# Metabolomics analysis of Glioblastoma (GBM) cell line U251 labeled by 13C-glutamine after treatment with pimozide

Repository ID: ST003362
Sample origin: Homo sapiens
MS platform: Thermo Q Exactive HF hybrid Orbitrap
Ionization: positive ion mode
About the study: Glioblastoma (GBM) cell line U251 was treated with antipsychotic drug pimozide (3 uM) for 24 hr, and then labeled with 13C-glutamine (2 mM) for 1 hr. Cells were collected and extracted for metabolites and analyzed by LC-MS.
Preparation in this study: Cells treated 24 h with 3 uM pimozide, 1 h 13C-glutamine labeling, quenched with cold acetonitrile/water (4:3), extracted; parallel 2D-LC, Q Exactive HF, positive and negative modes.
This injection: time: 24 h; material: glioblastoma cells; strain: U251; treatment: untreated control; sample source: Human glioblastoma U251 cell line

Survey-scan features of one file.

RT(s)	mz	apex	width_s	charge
362	448.253	2.2e5	6	-
362	101.071	9.6e5	18	-
362	568.330	2.3e5	4	-
362	157.076	1.6e5	3	-
362	455.265	2.5e5	6	-
362	420.258	2.4e5	7	-
362	478.263	1.7e5	2	-
362	484.274	1.5e5	2	-
362	540.300	4.0e5	4	-
362	376.232	3.4e5	7	-
362	452.283	2.0e5	7	-
362	522.288	1.7e5	1	-
363	524.305	3.7e5	5	-
363	422.237	2.4e5	5	-
363	586.341	2.2e5	5	-
363	320.206	1.6e5	1	-
363	176.065	3.6e5	2	-
363	87.093	1.9e5	1	-
363	506.294	2.1e5	3	-
363	529.302	1.6e5	4	-
363	154.084	2.5e5	3	-
364	273.048	3.8e5	3	-
364	257.186	2.9e5	4	-
364	257.074	2.6e5	3	-
364	602.335	2.1e5	4	-
364	392.227	7.4e5	7	-
364	350.191	3.3e5	4	-
364	257.053	3.3e5	6	-
364	510.289	2.6e5	5	-
364	189.086	2.4e5	5	-
364	467.264	2.2e5	3	-
364	542.315	2.1e5	5	-
364	378.247	1.6e5	2	-
364	408.221	1.5e5	7	-
364	480.278	2.2e5	6	-
364	478.263	1.7e5	2	-
364	332.206	1.6e5	4	-
364	380.227	6.9e5	8	-
365	160.042	2.4e5	5	-
365	241.079	8.5e5	8	-
365	138.074	7.0e5	11	-
366	260.053	3.7e5	4	-
366	222.097	4.3e5	4	-
366	439.268	2.3e5	7	-
366	244.079	1.0e6	4	-
366	204.086	6.0e5	4	-
366	186.076	2.0e5	6	-
366	178.053	2.1e5	4	-
366	105.110	9.0e5	36	-
367	341.156	1.6e5	5	-
367	163.053	7.6e5	5	1
367	269.136	1.6e5	6	-
367	243.182	1.1e6	3	2
367	221.169	3.4e5	3	2
367	271.115	3.8e5	4	1
368	175.057	4.0e5	4	-
368	329.156	3.4e5	5	-
368	285.130	2.2e5	5	-
368	403.194	1.7e5	5	-
368	357.151	1.5e5	7	-
368	345.151	3.0e5	8	1
368	287.089	2.1e5	5	-
368	88.021	7.3e5	4	-
368	135.030	1.7e5	2	-
368	283.114	1.8e5	5	-
368	345.129	1.5e5	5	-
368	186.112	5.5e5	4	1
369	136.022	2.4e5	4	-
370	434.248	1.9e5	2	-
370	203.102	2.0e5	3	-
370	227.138	1.7e5	6	-
370	83.060	2.6e5	9	-
370	153.058	1.9e5	3	-
370	224.128	8.9e5	12	1
370	410.184	2.8e5	3	-
370	468.224	1.8e5	3	-
370	194.022	1.6e5	3	-
370	102.055	8.2e5	3	-
370	398.183	2.9e5	3	-
370	484.220	2.5e5	3	-
370	412.198	1.7e5	3	-
371	456.225	3.0e5	3	-
371	61.011	2.7e5	3	-
371	377.227	2.4e5	9	-
371	160.097	2.2e5	4	-
371	154.086	1.7e5	7	-
371	530.262	1.6e5	2	-
371	87.026	1.6e5	3	-
371	472.220	3.7e5	3	-
371	215.139	3.2e5	8	-
371	178.086	2.7e5	7	-
371	381.223	2.1e5	4	-
371	74.060	2.4e5	27	-
371	361.125	2.2e5	7	-
371	61.040	1.5e5	11	-
371	138.055	1.0e6	4	1
371	292.175	3.0e5	9	-
371	365.227	2.9e5	8	-
371	349.116	2.3e5	8	-
371	393.223	2.1e5	4	-
371	421.254	2.0e5	10	-
371	146.165	2.7e5	18	-
371	354.212	2.1e5	11	-
371	132.077	1.9e5	8	-
371	242.078	1.6e5	5	-
371	451.266	1.5e5	9	-
372	162.058	5.2e5	8	-
372	170.117	2.7e5	8	-
372	280.175	1.7e5	8	-
373	145.097	3.6e5	3	-
373	324.201	2.2e5	7	-
373	153.076	1.7e5	3	-
373	266.159	1.6e5	6	-
373	137.096	1.7e5	9	-
373	415.164	2.6e5	3	1
374	169.043	4.1e5	3	-
374	192.069	2.0e5	6	-
374	359.229	1.8e5	2	1
374	176.055	6.5e5	5	-
374	278.159	4.0e5	7	-
374	205.081	3.7e5	4	-
374	158.045	1.5e5	4	-
374	164.037	7.3e5	8	-
374	340.196	3.3e5	6	-
374	135.066	2.0e5	6	-
374	152.093	1.9e5	10	-
375	130.050	3.5e5	6	-
375	127.086	1.7e5	12	-
375	146.027	5.5e5	10	-
375	398.237	2.2e5	8	-
375	426.233	2.2e5	5	-
375	282.278	5.3e5	13	-
375	237.087	4.9e5	3	-
375	352.196	4.3e5	6	-
375	414.233	3.1e5	4	-
375	182.081	2.8e5	2	-
375	376.341	2.6e5	3	-
375	117.102	2.4e5	8	-
375	334.185	2.4e5	8	-
375	95.085	2.4e5	60	-
375	100.021	2.3e5	4	-
375	109.065	2.3e5	11	-
375	359.314	2.1e5	2	-
375	248.149	1.9e5	5	-
375	174.058	1.9e5	5	-
375	131.070	1.7e5	6	-
375	396.222	1.7e5	7	-
375	657.121	1.7e5	5	-
375	366.210	1.6e5	11	-
375	125.060	1.6e5	6	-
375	176.037	1.5e5	4	-
375	134.044	1.8e5	4	-
375	280.263	3.2e5	16	-
376	279.686	2.6e5	2	-
376	206.048	2.3e5	2	-
376	172.144	2.7e5	2	-
376	178.029	2.7e5	2	-
376	292.156	3.3e5	2	-
376	127.465	2.6e5	1	-
376	127.217	1.8e5	2	-
377	179.037	4.4e5	2	-
377	80.172	3.3e5	1	-
377	126.967	3.1e5	2	-
377	80.169	1.7e5	2	-
377	310.590	5.0e5	4	-
377	175.086	4.8e5	2	-
377	205.053	3.3e5	1	-
377	213.071	1.9e5	1	-
377	126.971	1.8e5	2	-
377	391.283	3.9e5	131	-
377	142.159	1.8e5	2	-
377	80.174	2.9e5	1	-
377	79.918	2.0e5	1	-
377	308.082	7.4e5	5	-
377	635.139	4.8e5	6	-
377	640.154	3.5e5	6	-
377	620.171	2.5e5	3	-
378	146.582	4.0e5	3	-
378	172.133	2.2e5	6	-
378	312.099	5.2e5	4	-
378	308.586	3.0e5	4	-
378	148.096	2.5e5	8	-
378	144.102	2.1e5	3	-
378	623.189	1.8e5	4	-
378	359.314	2.2e5	1	-
378	223.107	2.0e5	1	-
378	309.089	2.0e5	4	-
378	344.226	1.9e5	4	-
379	332.560	2.0e5	2	-
379	166.086	1.8e5	3	-
379	195.121	1.7e5	7	-
379	134.117	4.3e5	3	-
379	269.976	2.0e5	2	-
379	227.127	1.5e5	4	-
379	150.077	5.1e5	2	-
380	131.089	2.3e5	3	-
380	212.139	2.1e5	2	-
380	134.060	7.7e5	2	-
380	102.091	2.8e5	7	-
380	148.060	2.4e5	3	-
